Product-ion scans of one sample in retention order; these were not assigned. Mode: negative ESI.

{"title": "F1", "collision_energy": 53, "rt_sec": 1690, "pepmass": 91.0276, "peaks": [[87.8935, 897], [82.8193, 948], [71.6369, 839], [65.6112, 999], [65.5146, 701], [65.4502, 764], [55.1852, 697], [54.1250, 703]]}

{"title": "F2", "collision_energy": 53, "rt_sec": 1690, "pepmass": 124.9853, "peaks": [[96.9608, 91], [70.8890, 49], [61.9884, 999], [53.0017, 47]]}

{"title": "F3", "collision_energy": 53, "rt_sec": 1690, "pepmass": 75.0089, "peaks": [[75.0091, 999], [67.9556, 152], [66.8454, 178], [62.7595, 169], [56.7594, 153], [54.8027, 135]]}

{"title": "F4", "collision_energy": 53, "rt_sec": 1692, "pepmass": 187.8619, "peaks": [[187.8622, 53], [159.8801, 392], [141.8695, 555], [61.9884, 999]]}

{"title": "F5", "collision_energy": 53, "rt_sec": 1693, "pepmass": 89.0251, "peaks": [[89.0252, 999], [56.0771, 29], [54.5438, 37], [50.8587, 32]]}

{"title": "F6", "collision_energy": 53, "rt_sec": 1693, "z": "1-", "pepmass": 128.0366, "peaks": [[128.0368, 999], [100.0604, 82], [95.9052, 99], [91.9929, 101], [56.9016, 97]]}

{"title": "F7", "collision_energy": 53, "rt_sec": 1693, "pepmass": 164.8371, "peaks": [[164.8375, 999], [123.9390, 96], [103.9877, 102], [91.9924, 198], [71.0518, 85], [61.9884, 159]]}

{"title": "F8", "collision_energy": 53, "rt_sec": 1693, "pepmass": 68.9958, "peaks": [[64.5146, 807], [62.0348, 714], [57.3857, 999]]}

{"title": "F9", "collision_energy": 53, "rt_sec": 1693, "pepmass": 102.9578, "peaks": [[81.3696, 504], [70.8291, 632], [66.7393, 469], [61.9884, 999]]}

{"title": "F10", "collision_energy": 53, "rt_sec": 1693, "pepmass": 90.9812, "peaks": [[79.2625, 999], [71.0301, 893], [63.0093, 980]]}

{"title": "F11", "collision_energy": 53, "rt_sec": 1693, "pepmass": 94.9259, "peaks": [[94.9264, 999], [88.1991, 621], [87.4754, 617], [70.6020, 672], [68.0332, 573], [58.2491, 635], [55.8523, 519]]}

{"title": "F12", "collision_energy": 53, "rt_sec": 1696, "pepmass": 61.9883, "peaks": [[61.9883, 999]]}

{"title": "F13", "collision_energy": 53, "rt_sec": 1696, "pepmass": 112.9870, "peaks": [[112.9870, 37], [68.9959, 999]]}

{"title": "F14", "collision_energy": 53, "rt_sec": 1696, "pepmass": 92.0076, "peaks": [[82.4981, 858], [82.2271, 901], [68.0867, 999], [57.7340, 945]]}

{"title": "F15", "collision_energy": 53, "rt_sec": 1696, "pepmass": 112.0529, "peaks": [[112.0530, 999], [91.9928, 165], [91.9880, 126], [76.9135, 103]]}

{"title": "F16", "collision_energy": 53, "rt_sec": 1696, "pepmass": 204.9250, "peaks": [[78.0543, 47], [61.9884, 999]]}

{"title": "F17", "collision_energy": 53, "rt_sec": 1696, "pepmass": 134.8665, "peaks": [[134.8668, 717], [92.0262, 999], [91.9933, 90], [89.0250, 83], [69.0044, 64], [66.0098, 199], [65.0146, 388]]}

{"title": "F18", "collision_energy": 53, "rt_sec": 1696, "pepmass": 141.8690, "peaks": [[115.3642, 761], [99.9265, 999], [64.3635, 707]]}

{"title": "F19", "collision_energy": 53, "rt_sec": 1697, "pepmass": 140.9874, "peaks": [[101.5300, 849], [91.9905, 999], [54.6827, 702]]}

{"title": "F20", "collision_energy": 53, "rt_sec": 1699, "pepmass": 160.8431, "peaks": [[160.8434, 999], [120.7937, 29], [86.9583, 26], [56.6890, 30], [52.5948, 21]]}

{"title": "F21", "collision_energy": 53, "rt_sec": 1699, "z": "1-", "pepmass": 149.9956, "peaks": [[149.9956, 999], [106.0060, 560], [88.1072, 262], [53.9874, 237], [53.9845, 310]]}

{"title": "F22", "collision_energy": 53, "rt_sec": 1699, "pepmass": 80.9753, "peaks": [[71.7470, 999], [54.5225, 938]]}

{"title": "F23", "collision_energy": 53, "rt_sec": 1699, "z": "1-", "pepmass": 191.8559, "peaks": [[163.8743, 262], [145.8638, 575], [96.9049, 78], [91.9919, 99], [66.0297, 54], [61.9883, 999], [54.9001, 62], [52.9586, 56]]}

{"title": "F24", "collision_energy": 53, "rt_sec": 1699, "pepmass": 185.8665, "peaks": [[157.8843, 324], [139.8744, 552], [124.1603, 120], [61.9883, 999]]}

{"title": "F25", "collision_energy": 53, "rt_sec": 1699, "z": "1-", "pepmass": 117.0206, "peaks": [[117.0214, 360], [106.1180, 158], [99.9268, 922], [97.9550, 160], [91.9927, 204], [73.0296, 999]]}

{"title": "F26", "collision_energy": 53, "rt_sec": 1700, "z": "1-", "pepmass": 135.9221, "peaks": [[102.5813, 101], [91.9926, 181], [61.9884, 999], [60.3604, 105], [55.8253, 96], [53.7946, 91], [51.5462, 78]]}

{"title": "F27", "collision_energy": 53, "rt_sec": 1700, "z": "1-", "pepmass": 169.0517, "peaks": [[154.8138, 790], [131.7625, 908], [130.7011, 794], [127.7086, 829], [103.0106, 824], [61.9884, 999], [52.8341, 803], [52.5738, 645]]}

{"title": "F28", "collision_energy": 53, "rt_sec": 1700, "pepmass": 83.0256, "peaks": [[83.0256, 999], [68.7260, 210], [57.7564, 183], [51.3056, 163]]}

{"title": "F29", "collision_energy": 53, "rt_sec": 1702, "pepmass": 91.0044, "peaks": [[73.4820, 948], [65.4348, 999], [53.4297, 939]]}

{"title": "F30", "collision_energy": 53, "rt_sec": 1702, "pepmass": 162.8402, "peaks": [[162.8405, 999], [137.8844, 26], [61.9883, 653], [61.0224, 28]]}

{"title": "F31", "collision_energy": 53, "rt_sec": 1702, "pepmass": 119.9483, "peaks": [[61.9884, 999]]}

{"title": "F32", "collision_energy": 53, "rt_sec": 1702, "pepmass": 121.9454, "peaks": [[116.0377, 30], [91.9924, 44], [65.9447, 26], [61.9884, 999]]}

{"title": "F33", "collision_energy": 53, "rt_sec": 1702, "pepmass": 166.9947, "peaks": [[94.1185, 258], [91.9933, 634], [88.0374, 249], [68.9958, 999]]}

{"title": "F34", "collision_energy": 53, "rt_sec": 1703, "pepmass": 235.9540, "peaks": [[233.8540, 82], [217.0195, 77], [163.9643, 81], [91.9946, 87], [91.9898, 181], [61.9883, 999]]}

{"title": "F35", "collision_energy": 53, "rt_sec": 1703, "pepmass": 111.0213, "peaks": [[111.0214, 553], [91.9917, 719], [78.9596, 999], [70.7995, 317], [65.1564, 312], [55.4596, 285], [54.8215, 286], [54.5345, 290]]}

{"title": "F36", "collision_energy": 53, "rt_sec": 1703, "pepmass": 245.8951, "peaks": [[91.9903, 29], [61.9884, 999]]}

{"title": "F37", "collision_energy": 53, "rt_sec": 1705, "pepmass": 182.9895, "peaks": [[112.9870, 262], [68.9959, 999]]}

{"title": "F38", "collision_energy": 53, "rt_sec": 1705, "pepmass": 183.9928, "peaks": [[113.9905, 161], [112.9871, 72], [101.8763, 38], [91.9917, 33], [69.9992, 451], [68.9958, 999], [57.9756, 59]]}

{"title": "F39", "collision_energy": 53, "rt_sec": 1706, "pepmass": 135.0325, "peaks": [[135.0325, 680], [92.0262, 999], [75.9653, 69], [70.0193, 67], [66.0098, 198], [65.0145, 516]]}

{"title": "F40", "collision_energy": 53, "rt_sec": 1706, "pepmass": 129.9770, "peaks": [[92.0703, 51], [88.0408, 46], [71.9522, 49], [62.9049, 39], [61.9883, 999], [61.0669, 41]]}

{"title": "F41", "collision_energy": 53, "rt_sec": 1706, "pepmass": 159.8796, "peaks": [[159.8799, 542], [141.8698, 992], [132.9928, 201], [99.0334, 185], [91.9902, 504], [61.9883, 999]]}

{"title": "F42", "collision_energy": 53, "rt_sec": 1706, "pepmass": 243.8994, "peaks": [[224.6485, 69], [172.6385, 62], [135.7274, 62], [74.8145, 52], [72.7708, 49], [61.9884, 999], [54.7753, 45]]}

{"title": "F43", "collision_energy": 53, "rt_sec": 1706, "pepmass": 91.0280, "peaks": [[52.8115, 999], [52.1533, 972]]}

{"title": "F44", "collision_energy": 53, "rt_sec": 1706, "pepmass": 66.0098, "peaks": [[66.0098, 999], [58.8695, 18], [56.6095, 16], [52.2348, 17], [51.8434, 19]]}

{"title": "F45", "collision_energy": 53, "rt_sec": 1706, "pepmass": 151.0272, "peaks": [[116.1001, 567], [104.4293, 580], [94.1870, 597], [91.9900, 999], [87.2256, 723], [76.3377, 533], [70.3891, 618], [68.5778, 590], [68.1191, 578], [56.2501, 506]]}

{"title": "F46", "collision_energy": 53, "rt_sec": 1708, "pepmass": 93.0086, "peaks": [[93.0106, 992], [65.0149, 999]]}

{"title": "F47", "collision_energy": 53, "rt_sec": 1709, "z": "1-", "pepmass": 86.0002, "peaks": [[86.0002, 999], [72.9059, 62], [69.8834, 79], [56.0238, 56]]}

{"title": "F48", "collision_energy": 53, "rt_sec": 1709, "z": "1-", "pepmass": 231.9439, "peaks": [[146.9674, 39], [99.9272, 112], [61.9883, 999], [54.9979, 20]]}

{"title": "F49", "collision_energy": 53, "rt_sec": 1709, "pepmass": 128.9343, "peaks": [[105.7509, 129], [84.9436, 999], [79.5956, 123], [67.5822, 139], [51.8590, 111]]}

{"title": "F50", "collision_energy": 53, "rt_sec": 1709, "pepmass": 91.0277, "peaks": [[86.0849, 883], [75.1184, 963], [63.4668, 932], [60.0906, 999], [59.1786, 920]]}

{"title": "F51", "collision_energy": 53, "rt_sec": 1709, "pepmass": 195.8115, "peaks": [[180.2353, 210], [177.5903, 196], [166.6400, 250], [160.8432, 999], [91.9918, 409], [61.9885, 225], [58.4688, 192]]}

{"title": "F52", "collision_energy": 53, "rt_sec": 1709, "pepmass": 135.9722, "peaks": [[88.8133, 173], [67.9253, 139], [61.9883, 999], [51.6496, 110]]}

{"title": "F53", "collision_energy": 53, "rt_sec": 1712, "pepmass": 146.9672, "peaks": [[61.9884, 999]]}

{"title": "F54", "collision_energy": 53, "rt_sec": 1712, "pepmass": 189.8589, "peaks": [[189.8594, 64], [161.8770, 364], [143.8666, 595], [91.9933, 22], [61.9884, 999]]}

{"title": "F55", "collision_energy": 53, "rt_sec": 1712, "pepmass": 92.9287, "peaks": [[92.9290, 999], [65.9985, 565], [65.0145, 651], [64.0065, 394]]}

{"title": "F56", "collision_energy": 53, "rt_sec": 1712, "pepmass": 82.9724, "peaks": [[54.7314, 866], [52.0866, 999], [50.8459, 885]]}

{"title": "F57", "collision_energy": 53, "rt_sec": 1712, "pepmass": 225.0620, "peaks": [[218.7309, 516], [104.9289, 617], [91.9910, 701], [86.7255, 391], [61.9884, 999], [61.6522, 377], [51.2369, 349]]}

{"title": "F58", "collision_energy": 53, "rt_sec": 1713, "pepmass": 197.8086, "peaks": [[197.8104, 239], [162.8404, 850], [160.8430, 364], [134.8268, 196], [91.9929, 391], [68.9960, 223], [66.8999, 162], [61.9883, 999]]}

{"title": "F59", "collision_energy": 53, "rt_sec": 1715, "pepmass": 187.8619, "peaks": [[187.8627, 52], [159.8801, 383], [141.8694, 553], [61.9883, 999]]}

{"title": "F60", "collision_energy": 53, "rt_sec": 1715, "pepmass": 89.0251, "peaks": [[89.0252, 999], [55.0273, 28], [52.4313, 28]]}

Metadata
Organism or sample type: Mus musculus
Acquired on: Thermo Q Exactive Orbitrap
Preparation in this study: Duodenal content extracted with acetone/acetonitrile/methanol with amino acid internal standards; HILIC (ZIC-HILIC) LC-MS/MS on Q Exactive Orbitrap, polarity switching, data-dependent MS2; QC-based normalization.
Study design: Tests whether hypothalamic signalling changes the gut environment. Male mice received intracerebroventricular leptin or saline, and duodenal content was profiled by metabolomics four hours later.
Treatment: intracerebroventricular leptin
Time: 4 h after injection
Material: duodenum intestinal content
Dose: 3 µg per mouse
Data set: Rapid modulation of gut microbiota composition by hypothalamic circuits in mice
